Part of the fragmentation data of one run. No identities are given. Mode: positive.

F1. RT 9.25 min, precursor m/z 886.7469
**dominant [>40%]** 886.7397
**intermediate [10-40%]** 869.7172, 589.4796, 599.5003, 587.4639, 613.4783
**minor [<10%]** 601.5176, 575.5028, 591.4963, 567.4398, 621.4852, 615.4951, 277.2173, 541.4241, 565.4821, 573.4829, 851.7047, 337.2734, 603.5261

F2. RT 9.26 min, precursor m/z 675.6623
**dominant [>40%]** 640.6241
**intermediate [10-40%]** 360.3510, 675.6581
**minor [<10%]** 658.6362, 642.2841, 638.5750

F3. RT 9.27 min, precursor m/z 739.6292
**dominant [>40%]** 680.6180
**intermediate [10-40%]** 681.6202
**minor [<10%]** 440.3781, 680.5907, 59.0638, 550.4838, 441.3788, 722.6396, 704.5597, 680.5081, 494.4193, 549.4695, 441.4010, 523.4752, 466.3946, 722.5425, 577.5022

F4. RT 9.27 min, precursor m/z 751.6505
**dominant [>40%]** 751.6483, 691.5508
**intermediate [10-40%]** 351.2564, 59.0634
**minor [<10%]** 323.2243, 369.2661, 407.2841, 709.5585, 323.2493, 682.6157, 691.4997, 652.6542

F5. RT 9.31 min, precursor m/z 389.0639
**dominant [>40%]** 195.0363
**intermediate [10-40%]** 116.9684, 371.0548
**minor [<10%]** 389.0649, 134.9784

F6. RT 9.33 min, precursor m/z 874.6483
**dominant [>40%]** 680.6188, 874.6473, 217.0179
**minor [<10%]** 575.4897, 577.4844, 857.7195

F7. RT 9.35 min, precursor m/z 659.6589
**dominant [>40%]** 641.6291
**minor [<10%]** 361.3563, 360.3517, 370.3525

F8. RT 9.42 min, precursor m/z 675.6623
**dominant [>40%]** 640.6253
**intermediate [10-40%]** 360.3517
**minor [<10%]** 675.6633, 658.6383

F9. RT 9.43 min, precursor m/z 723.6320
**dominant [>40%]** 723.6298
**intermediate [10-40%]** 59.0634
**minor [<10%]** 608.5729, 688.6276, 705.6881, 426.4083, 323.2227, 706.4910, 663.5074, 608.6087, 60.0650, 339.2949, 338.2844, 688.6519, 706.5184

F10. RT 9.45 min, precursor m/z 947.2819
**dominant [>40%]** 947.2798
**intermediate [10-40%]** 572.3331, 571.3301
**minor [<10%]** 359.3193, 59.0636, 360.3257, 473.2202, 341.3061, 484.3842, 570.3242, 483.3857, 342.3029, 626.4785, 361.3281, 843.4987, 930.5910, 569.3480, 930.6385, 885.6017, 862.5722, 843.5828, 472.2338, 556.3216, 555.2802, 360.3067, 887.5536, 865.5500, 484.4042

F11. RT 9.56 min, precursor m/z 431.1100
**dominant [>40%]** 237.0824, 195.0351
**intermediate [10-40%]** 116.9686, 431.1134
**minor [<10%]** 134.9783

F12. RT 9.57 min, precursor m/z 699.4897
**dominant [>40%]** 699.4862, 664.6288
**intermediate [10-40%]** 342.3076, 341.3052, 398.3685, 397.3685, 601.5128, 579.5320
**minor [<10%]** 59.0625, 682.6335, 663.6170, 579.5654, 663.6454, 682.5984

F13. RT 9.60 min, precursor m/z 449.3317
**dominant [>40%]** 59.0633
**intermediate [10-40%]** 195.0341, 196.0434, 368.3411, 195.0464
**minor [<10%]** 287.0386, 254.0909, 116.9655

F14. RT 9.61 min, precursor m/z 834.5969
**dominant [>40%]** 834.5927, 575.5026, 549.4841, 603.5326
**intermediate [10-40%]** 547.4692, 521.4568, 817.6860
**minor [<10%]** 577.5115, 184.0724, 775.5355, 195.0363, 651.5303, 59.0634, 523.4714, 535.4260, 589.4708, 776.7507, 561.4484, 519.4393, 545.4575, 563.4573, 537.4615, 758.7286, 313.2701, 239.2365, 563.4808, 799.6984, 573.4825

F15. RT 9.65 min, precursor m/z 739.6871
**dominant [>40%]** 739.6786
**intermediate [10-40%]** 59.0632, 466.3942
**minor [<10%]** 552.5024, 465.3919, 578.5192, 440.3792, 524.4690, 439.3769, 551.5013, 550.4904, 494.4256, 468.4114, 703.6148, 577.5258, 467.4077, 493.4107, 523.4703, 496.4374, 493.4269, 522.4591, 521.4502, 721.7133

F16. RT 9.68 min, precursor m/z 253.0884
**dominant [>40%]** 195.0362, 116.9688, 59.0634
**intermediate [10-40%]** 253.0887
**minor [<10%]** 134.9779, 152.9890, 114.9531

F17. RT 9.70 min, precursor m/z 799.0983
**dominant [>40%]** 411.0450, 217.0181
**intermediate [10-40%]** 605.0745, 799.0975
**minor [<10%]** 587.0615, 795.6333, 393.0363

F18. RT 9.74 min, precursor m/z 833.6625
**dominant [>40%]** 833.6570
**intermediate [10-40%]** 816.7786, 59.0632
**minor [<10%]** 184.0744, 774.5623, 195.0337, 534.5338, 774.4921, 650.5179, 816.6840, 774.5217, 650.5914, 604.5466, 816.7433, 649.5180, 60.0641, 534.4970, 604.5283, 557.4384, 831.0731

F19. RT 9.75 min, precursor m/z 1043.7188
**dominant [>40%]** 1043.7185, 195.0355
**intermediate [10-40%]** 849.6813
**minor [<10%]** 848.6862, 116.9678, 898.6844, 821.6473, 873.6727, 983.6655, 847.6609

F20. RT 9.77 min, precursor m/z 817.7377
**dominant [>40%]** 522.4578, 520.4424, 800.6808, 546.4590, 600.5048, 521.4548, 572.4731, 519.4388, 574.4894
**intermediate [10-40%]** 602.5192, 518.4260, 544.4418, 545.4527, 576.5028, 548.4734, 571.4689, 517.4230, 599.5024, 573.4858, 543.4404, 782.6696, 601.5190, 547.4686
**minor [<10%]** 575.4993, 261.2216, 550.4935, 815.0835, 262.2251

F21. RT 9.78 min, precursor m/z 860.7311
**dominant [>40%]** 860.7228, 549.4857
**intermediate [10-40%]** 551.5018, 843.7032
**minor [<10%]** 577.5173, 575.4984, 587.4662, 313.2738, 573.4832, 547.4717, 825.6920, 589.4792

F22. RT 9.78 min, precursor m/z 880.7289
**dominant [>40%]** 880.7322
**intermediate [10-40%]** 585.4850, 863.7053, 583.4666
**minor [<10%]** 595.4713, 597.4834, 599.4969, 587.4989, 862.8065, 821.6487, 337.2763, 184.0728, 845.6946, 795.6376, 547.4709, 581.4484, 609.4822, 261.2210, 623.4961

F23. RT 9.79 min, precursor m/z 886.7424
**dominant [>40%]** 575.4991, 886.7416
**intermediate [10-40%]** 869.7167, 577.5148
**minor [<10%]** 613.4788, 601.5129, 573.4826, 589.4772, 851.7072, 313.2739, 599.4981, 603.5307

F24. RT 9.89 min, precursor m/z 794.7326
**dominant [>40%]** 549.4753, 521.4465, 496.4417, 495.4325, 497.4446, 577.5069, 548.4714, 520.4413, 494.4252, 576.5026, 523.4580, 522.4555
**intermediate [10-40%]** 579.5203, 519.4377, 493.4210, 547.4682, 551.4899, 575.4981, 605.5367, 578.5203, 550.4863, 777.6787, 604.5342
**minor [<10%]** 792.1492, 264.2397

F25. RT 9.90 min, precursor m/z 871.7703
**dominant [>40%]** 854.7161, 574.4831, 576.4969, 575.4915, 573.4767
**intermediate [10-40%]** 600.4961, 599.4922, 598.4828, 572.4706, 577.5076, 597.4771, 578.5085, 602.5113, 601.5101, 571.4635, 596.4721
**minor [<10%]** 836.7064, 549.4774, 550.4775, 548.4730, 59.0632, 261.2185, 853.7084, 868.9473, 338.2769, 339.2817, 262.2217, 570.4611

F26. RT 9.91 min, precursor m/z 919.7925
**dominant [>40%]** 574.4883, 902.7242, 573.4846, 600.5026, 598.4880, 622.4875
**intermediate [10-40%]** 597.4831, 624.5025, 599.4993, 648.5019, 621.4832, 623.4990, 647.4976, 337.2736
**minor [<10%]** 311.2433, 620.4738, 626.5175, 646.4855, 916.7906, 884.7126, 338.2756, 572.4692, 619.4695, 602.5197, 339.2885, 269.2260, 625.5163, 285.2208

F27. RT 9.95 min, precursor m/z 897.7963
**dominant [>40%]** 880.7315, 600.4987, 599.4918, 601.5056, 602.5099, 598.4847
**intermediate [10-40%]** 597.4775, 603.5228, 575.4897, 604.5236
**minor [<10%]** 862.7200, 576.4962, 59.0632, 596.4725, 574.4864, 625.5044, 894.8677, 338.2761, 626.5080, 879.7283, 339.2810, 261.2206, 263.2334, 262.2245, 624.5010

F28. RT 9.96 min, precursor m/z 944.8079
**dominant [>40%]** 599.5002, 623.5003, 647.4993, 927.7374
**intermediate [10-40%]** 625.5151, 337.2738, 597.4848, 649.5150
**minor [<10%]** 645.4837, 311.2361, 941.7193, 269.2264, 287.2369, 203.1798, 621.4827, 909.7233, 293.2265, 601.5172, 263.2361, 361.2732

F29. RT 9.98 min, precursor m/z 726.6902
**dominant [>40%]** 691.6553
**intermediate [10-40%]** 726.6890, 425.3980
**minor [<10%]** 341.3033, 709.6651

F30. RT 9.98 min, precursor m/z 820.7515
**dominant [>40%]** 523.4606, 522.4567, 575.4913, 547.4617, 549.4758, 521.4478, 546.4562, 574.4878, 548.4713, 577.5062
**intermediate [10-40%]** 803.6965, 603.5219, 520.4407, 576.5015, 524.4724, 525.4744, 602.5180, 545.4534, 573.4831, 551.4904, 519.4345, 550.4882, 785.6799
**minor [<10%]** 605.5402, 604.5305, 601.5160, 263.2349, 579.5209

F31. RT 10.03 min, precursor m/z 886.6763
**dominant [>40%]** 59.0636, 869.7146
**intermediate [10-40%]** 575.5020, 613.4796, 589.4786
**minor [<10%]** 60.0657, 883.9149, 277.2171, 577.5096, 615.5069, 587.4824

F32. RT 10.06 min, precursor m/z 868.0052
**dominant [>40%]** 595.4732, 580.5316, 523.4783, 579.5281, 569.4456, 573.4884, 623.4976, 549.4943, 611.8758, 547.4821, 601.5255, 851.7015, 850.8039, 577.5218, 810.6332, 809.5785
**intermediate [10-40%]** 578.5158, 571.4609, 523.4611, 573.4686, 570.5662, 507.4490, 337.2737, 313.2666, 575.4901, 547.4553, 850.7682, 563.7845

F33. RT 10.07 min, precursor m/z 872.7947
**dominant [>40%]** 855.7285, 575.4913, 574.4874, 599.4922, 577.5060, 576.5029, 601.5070, 598.4881, 573.4821, 600.5028
**intermediate [10-40%]** 572.4733, 837.7186, 597.4844, 603.5229
**minor [<10%]** 602.5191, 869.9494, 261.2212, 262.2243, 571.4681, 263.2346, 854.7248, 338.2765, 337.2731, 313.2716, 264.2405, 314.2751, 339.2846, 318.2498

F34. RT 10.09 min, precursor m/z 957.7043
**dominant [>40%]** 875.7037
**intermediate [10-40%]** 957.7008

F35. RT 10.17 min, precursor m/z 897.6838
**dominant [>40%]** 880.7391, 600.5019, 576.5027, 602.5183, 598.4876, 599.4996, 575.4999, 601.5156
**intermediate [10-40%]** 597.4844, 624.5033, 626.5186, 862.7296, 623.4998, 604.5334
**minor [<10%]** 574.4888, 894.8823, 337.2729, 287.2370, 550.4868, 625.5154, 339.2887, 261.2215, 603.5314, 313.2726, 338.2762, 573.4846, 269.2264, 263.2370

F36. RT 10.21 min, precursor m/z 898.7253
**dominant [>40%]** 577.5092, 576.5056, 881.7469, 601.5118, 599.4981, 625.5093
**intermediate [10-40%]** 600.5046, 575.5019, 624.5047, 579.5231, 578.5204, 603.5243, 598.4888, 602.5210
**minor [<10%]** 863.7338, 623.5009, 287.2375, 288.2411, 627.5227, 313.2740, 597.4846, 314.2768, 895.8872, 338.2770, 203.1801, 339.2857, 269.2268, 337.2741

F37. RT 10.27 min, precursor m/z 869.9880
**dominant [>40%]** 597.4837, 599.5038, 573.4879, 811.5970, 853.7144, 549.4805, 852.8242, 571.4836
**intermediate [10-40%]** 575.5140, 550.4871, 575.4913, 571.4603, 855.7841, 596.4801, 570.5542, 573.5282, 551.5075, 570.5748, 552.5136, 811.6503, 184.0752, 574.4860, 338.2811, 598.6092, 250.2518, 603.5211, 851.8046, 604.5403

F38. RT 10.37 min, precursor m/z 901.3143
**dominant [>40%]** 601.5092, 603.5245, 602.5191, 578.5204, 579.5252, 883.7618, 600.5041, 901.3115, 604.5309, 627.5269
**intermediate [10-40%]** 577.5125, 884.7634, 605.5384, 626.5189, 599.4974, 596.8568, 580.5293, 576.5049, 612.8814, 628.5352
**minor [<10%]** 597.8627, 340.2953, 598.4867, 339.2870, 287.2386, 606.5429, 865.7454, 288.2428

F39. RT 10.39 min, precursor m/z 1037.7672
**dominant [>40%]** 195.0365, 879.7367
**intermediate [10-40%]** 955.7493
**minor [<10%]** 903.7374, 875.7971, 880.7418, 849.7852, 853.7048, 855.7448, 875.7427, 849.7543, 116.9690, 879.6808, 1020.8734, 853.7435, 848.7622, 181.1282, 180.0826

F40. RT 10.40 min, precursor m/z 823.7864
**dominant [>40%]** 550.4898, 524.4748, 578.5211, 549.4865
**intermediate [10-40%]** 523.4705, 552.5048, 577.5178, 551.5026
**minor [<10%]** 806.7267, 522.4588, 821.1074

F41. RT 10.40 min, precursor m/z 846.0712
**dominant [>40%]** 549.4824, 573.4866, 575.5082, 547.4666, 601.5195
**intermediate [10-40%]** 551.5026, 829.7219, 551.5211, 547.4904, 551.4727, 239.2487, 577.5029, 574.4974
**minor [<10%]** 548.5930, 548.4972, 548.4674, 828.7868, 828.8345, 571.4856, 545.4687, 788.6086, 787.6208, 828.8040, 572.4780, 546.5537

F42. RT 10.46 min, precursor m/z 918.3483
**dominant [>40%]** 613.8874, 918.3434
**intermediate [10-40%]** 612.8832, 614.8951
**minor [<10%]** 611.8936

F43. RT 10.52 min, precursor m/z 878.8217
**dominant [>40%]** 578.5123, 579.5184, 604.5262, 580.5259, 577.5076, 605.5300, 603.5214, 581.5295
**intermediate [10-40%]** 576.5028, 861.7684, 602.5194
**minor [<10%]** 606.5441, 575.4973, 607.5435, 843.7547, 875.9711, 601.5164

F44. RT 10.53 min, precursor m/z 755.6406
**dominant [>40%]** 755.6404
**intermediate [10-40%]** 59.0630, 369.3513
**minor [<10%]** 233.2224, 247.2371, 287.2817, 149.1251, 161.1351, 259.2400, 147.1187, 482.4545, 189.1708, 135.1189, 243.2158, 229.2091, 215.1725, 203.1815, 191.1771, 217.2009, 670.5447

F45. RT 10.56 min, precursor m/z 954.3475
**dominant [>40%]** 654.5508, 936.8024, 604.5375, 954.3452, 653.5498
**intermediate [10-40%]** 655.5542, 937.8091, 603.5284, 656.5674, 760.5768, 680.5554, 605.5424, 602.5222, 680.5780
**minor [<10%]** 657.5720, 607.5508, 681.5651, 630.5504, 576.5047, 627.5316, 628.5390, 578.5171, 608.5652, 760.6169, 606.5507, 265.2553, 601.5087, 679.5793

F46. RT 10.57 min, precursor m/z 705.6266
**dominant [>40%]** 705.6225
**intermediate [10-40%]** 369.3530, 59.0633
**minor [<10%]** 259.2460, 184.0720, 687.5688, 215.1708, 287.2677, 175.1537, 233.2256, 147.1192, 371.3491, 203.1799, 161.1342, 243.2127, 177.2059, 135.1151, 273.2496

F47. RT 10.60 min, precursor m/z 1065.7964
**dominant [>40%]** 1065.7896, 195.0356
**minor [<10%]** 881.7568, 578.5197, 184.0748, 907.7571, 116.9677, 881.7325, 883.7747, 882.7762, 877.7748, 871.7087, 855.7396, 783.6860, 883.7444, 877.7889, 810.5959, 877.8169

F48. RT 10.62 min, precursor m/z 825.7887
**dominant [>40%]** 552.5045, 551.5009
**minor [<10%]** 524.4738, 580.5356, 523.4691, 579.5289

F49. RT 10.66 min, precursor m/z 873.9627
**dominant [>40%]** 576.5045, 600.5037, 575.4992, 574.5895, 856.7460
**intermediate [10-40%]** 574.4924, 599.5045, 601.5099, 577.5172, 856.8513, 578.5245, 602.5169, 573.4935
**minor [<10%]** 576.6005, 600.6041, 252.2702, 838.7283, 870.9682, 815.6284, 263.2379, 603.5281, 551.5107, 604.5195, 313.2685, 857.7512, 261.2165, 800.7090, 549.4606

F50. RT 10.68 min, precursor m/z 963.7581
**dominant [>40%]** 881.7524
**intermediate [10-40%]** 963.7555

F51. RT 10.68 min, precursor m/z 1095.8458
**dominant [>40%]** 237.0828
**intermediate [10-40%]** 1095.8441, 195.0360
**minor [<10%]** 1060.8798, 907.7579

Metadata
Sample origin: Homo sapiens
Study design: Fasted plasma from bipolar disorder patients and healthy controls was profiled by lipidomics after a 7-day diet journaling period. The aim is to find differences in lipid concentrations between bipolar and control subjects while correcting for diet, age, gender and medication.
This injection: method: positive mode QTOF; clinical group: bipolar disorder (type I); material: fasted plasma
Title: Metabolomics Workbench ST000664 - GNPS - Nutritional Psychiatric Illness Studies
